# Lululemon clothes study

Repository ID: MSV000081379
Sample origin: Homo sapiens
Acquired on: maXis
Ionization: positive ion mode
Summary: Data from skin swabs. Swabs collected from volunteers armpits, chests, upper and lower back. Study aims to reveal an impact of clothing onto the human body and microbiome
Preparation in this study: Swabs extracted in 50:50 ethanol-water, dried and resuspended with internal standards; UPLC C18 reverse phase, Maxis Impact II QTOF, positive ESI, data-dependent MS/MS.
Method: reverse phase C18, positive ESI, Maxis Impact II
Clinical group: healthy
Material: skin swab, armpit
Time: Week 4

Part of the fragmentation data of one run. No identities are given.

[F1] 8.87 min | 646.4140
115.1118: I = 69
117.0896: I = 50
173.1535: I = 100
215.1691: I = 31
231.1924: I = 31
307.1006: I = 46
423.1894: I = 30
642.4340: I = 47
642.9445: I = 82
646.4200: I = 55

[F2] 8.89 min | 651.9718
117.0900: I = 77
173.1507: I = 45
175.1333: I = 48
233.1755: I = 39
573.4397: I = 44
646.4196: I = 55
648.4335: I = 43
648.9314: I = 90
649.4306: I = 100
649.9296: I = 42

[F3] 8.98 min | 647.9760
101.0963: I = 18
115.0756: I = 17
115.1114: I = 44
117.0909: I = 100
173.1535: I = 68
174.1559: I = 12
175.1326: I = 85
231.1945: I = 14
233.1738: I = 33
291.2163: I = 18

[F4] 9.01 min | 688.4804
115.1128: I = 100
117.0904: I = 46
159.1396: I = 30
173.1540: I = 62
231.1949: I = 50
232.1944: I = 25
371.2461: I = 25
482.3792: I = 27
542.4033: I = 36
627.4733: I = 24

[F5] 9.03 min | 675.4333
115.1106: I = 69
117.0917: I = 75
173.1536: I = 100
175.1313: I = 43
191.1597: I = 34
233.1729: I = 40
261.2086: I = 34
671.4646: I = 42
671.9700: I = 61
672.4644: I = 36

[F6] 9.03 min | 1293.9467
115.1114: I = 17
117.0918: I = 12
173.1522: I = 100
175.1332: I = 24
231.1916: I = 26
249.2036: I = 13
307.2479: I = 13
365.2924: I = 15
695.5201: I = 11
1293.9587: I = 36

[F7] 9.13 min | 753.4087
669.4677: I = 100
669.9691: I = 83
670.4733: I = 40
670.6537: I = 8
670.9667: I = 10
671.4667: I = 9
688.9565: I = 7
699.0141: I = 11
699.4874: I = 10
750.0424: I = 7

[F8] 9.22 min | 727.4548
115.1139: I = 24
661.9747: I = 13
697.6012: I = 14
697.7380: I = 13
698.4890: I = 100
698.9862: I = 61
699.0590: I = 21
699.4890: I = 36
699.9821: I = 35
700.4814: I = 24

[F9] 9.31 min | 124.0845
123.0927: I = 27
124.0868: I = 100

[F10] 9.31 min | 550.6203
216.9225: I = 7
298.3466: I = 13
299.3333: I = 10
359.2690: I = 10
446.3286: I = 7
484.6902: I = 8
530.8505: I = 8
530.9835: I = 7
537.5014: I = 9
550.6273: I = 100

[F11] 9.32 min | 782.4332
126.0631: I = 12
698.4808: I = 100
698.9831: I = 78
699.4877: I = 18
699.9866: I = 15
727.3410: I = 12
727.5046: I = 65
727.9991: I = 15
728.5027: I = 26
780.0151: I = 13

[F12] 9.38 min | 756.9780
231.1271: I = 6
704.3776: I = 6
725.9138: I = 6
726.9588: I = 7
727.5076: I = 100
728.0057: I = 87
728.5077: I = 33
729.0095: I = 16
729.3948: I = 6
729.5053: I = 14

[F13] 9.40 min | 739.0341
101.0991: I = 22
116.1225: I = 25
117.0927: I = 22
173.1518: I = 89
175.1314: I = 28
735.4919: I = 100
735.9932: I = 47
736.4913: I = 47
736.9926: I = 30
739.0436: I = 51

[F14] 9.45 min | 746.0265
101.0968: I = 21
115.1121: I = 49
117.0909: I = 51
157.1198: I = 20
173.1535: I = 100
174.1554: I = 25
175.1346: I = 45
231.1934: I = 36
233.1731: I = 25
289.2330: I = 20

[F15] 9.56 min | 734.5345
101.0965: I = 27
115.0763: I = 16
115.1118: I = 90
117.0903: I = 93
173.1540: I = 100
174.1541: I = 17
175.1330: I = 86
231.1938: I = 34
233.1757: I = 60
291.2174: I = 52

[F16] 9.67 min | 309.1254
80.9453: I = 23
186.9846: I = 12
229.1128: I = 4
247.1301: I = 17
307.2983: I = 20
309.1296: I = 100

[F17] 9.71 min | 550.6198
173.1490: I = 58
192.9812: I = 76
193.0140: I = 71
298.3486: I = 76
306.1285: I = 58
391.2661: I = 79
503.9539: I = 63
513.8283: I = 79
531.6948: I = 66
536.9979: I = 100

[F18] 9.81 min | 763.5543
115.0740: I = 20
115.1113: I = 100
117.0903: I = 80
118.0945: I = 12
173.1535: I = 85
174.1556: I = 19
175.1321: I = 84
231.1945: I = 24
233.1736: I = 45
291.2157: I = 21

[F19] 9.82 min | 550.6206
115.0560: I = 13
209.0115: I = 15
214.1590: I = 12
262.1422: I = 17
298.3495: I = 21
316.9751: I = 16
535.7054: I = 17
536.0143: I = 16
537.0014: I = 11
550.6250: I = 100

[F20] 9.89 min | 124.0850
123.0928: I = 19
124.0864: I = 100
124.1106: I = 12
124.5810: I = 5

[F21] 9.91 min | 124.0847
123.0890: I = 15
123.9632: I = 19
124.0363: I = 16
124.0862: I = 100

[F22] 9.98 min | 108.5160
76.9360: I = 39
79.0163: I = 56
81.0723: I = 40
88.0003: I = 47
89.9663: I = 44
97.0282: I = 51
98.0114: I = 51
100.0162: I = 100
102.1130: I = 27
106.0154: I = 44

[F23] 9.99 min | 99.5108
79.0198: I = 50
79.9965: I = 62
88.0070: I = 48
88.0267: I = 85
89.0027: I = 50
97.0076: I = 60
97.0286: I = 68
98.0076: I = 100

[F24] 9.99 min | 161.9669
84.9589: I = 95
114.9575: I = 41
125.9858: I = 100
132.9670: I = 27
133.9703: I = 74
135.9699: I = 32
143.9616: I = 34
143.9961: I = 83
144.9619: I = 31
161.9698: I = 72

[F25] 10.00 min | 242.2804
112.0853: I = 66
159.8890: I = 80
169.9748: I = 57
178.9917: I = 69
187.9712: I = 83
200.9269: I = 71
206.9274: I = 77
224.9384: I = 54
225.1146: I = 100
238.9151: I = 80
